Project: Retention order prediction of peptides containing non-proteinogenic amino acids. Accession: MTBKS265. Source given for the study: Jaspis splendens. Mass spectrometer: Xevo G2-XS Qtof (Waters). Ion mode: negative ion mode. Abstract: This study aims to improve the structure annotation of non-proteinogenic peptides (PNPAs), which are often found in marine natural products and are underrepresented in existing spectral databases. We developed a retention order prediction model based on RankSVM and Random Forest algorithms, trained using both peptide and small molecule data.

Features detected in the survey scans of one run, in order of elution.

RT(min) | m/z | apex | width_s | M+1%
5.85 | 238.088 | 2.4e2 | 0 | -
5.85 | 554.128 | 2.5e2 | 1 | -
5.86 | 689.191 | 3.9e2 | 2 | -
5.86 | 281.039 | 3.9e2 | 2 | -
5.86 | 180.034 | 3.8e2 | 2 | -
5.86 | 469.940 | 4.0e2 | 1 | -
5.86 | 739.080 | 3.9e2 | 1 | -
5.86 | 165.057 | 3.6e2 | 1 | -
5.86 | 180.046 | 2.4e2 | 1 | -
5.86 | 342.069 | 6.4e2 | 4 | -
5.86 | 741.073 | 4.3e2 | 1 | 46
5.87 | 741.102 | 4.1e2 | 0 | -
5.87 | 385.059 | 2.7e2 | 1 | -
5.87 | 211.092 | 2.5e2 | 1 | -
5.87 | 165.054 | 3.6e2 | 2 | -
5.87 | 357.064 | 6.9e2 | 2 | -
5.87 | 743.090 | 2.5e2 | 1 | -
5.88 | 554.142 | 6.0e2 | 3 | -
5.88 | 281.053 | 5.2e2 | 2 | -
5.88 | 431.092 | 5.6e2 | 1 | -
5.88 | 739.083 | 5.2e2 | 1 | -
5.88 | 373.082 | 2.5e2 | 0 | -
5.88 | 399.002 | 4.5e2 | 1 | -
5.88 | 397.011 | 3.7e2 | 1 | -
5.89 | 173.121 | 2.9e2 | 1 | -
5.89 | 255.069 | 2.8e2 | 1 | -
5.89 | 688.190 | 6.1e2 | 1 | -
5.89 | 299.046 | 6.1e2 | 2 | -
5.89 | 443.014 | 5.0e2 | 1 | -
5.89 | 178.030 | 5.7e2 | 1 | -
5.89 | 441.999 | 6.6e2 | 1 | -
5.89 | 467.949 | 4.2e2 | 1 | -
5.89 | 397.003 | 4.5e2 | 1 | -
5.89 | 399.006 | 4.2e2 | 0 | -
5.90 | 165.054 | 3.1e2 | 1 | -
5.90 | 135.051 | 5.6e2 | 1 | -
5.90 | 180.036 | 4.1e2 | 1 | -
5.90 | 299.051 | 4.1e2 | 1 | -
5.91 | 554.135 | 4.9e2 | 3 | -
5.91 | 398.999 | 3.7e2 | 1 | -
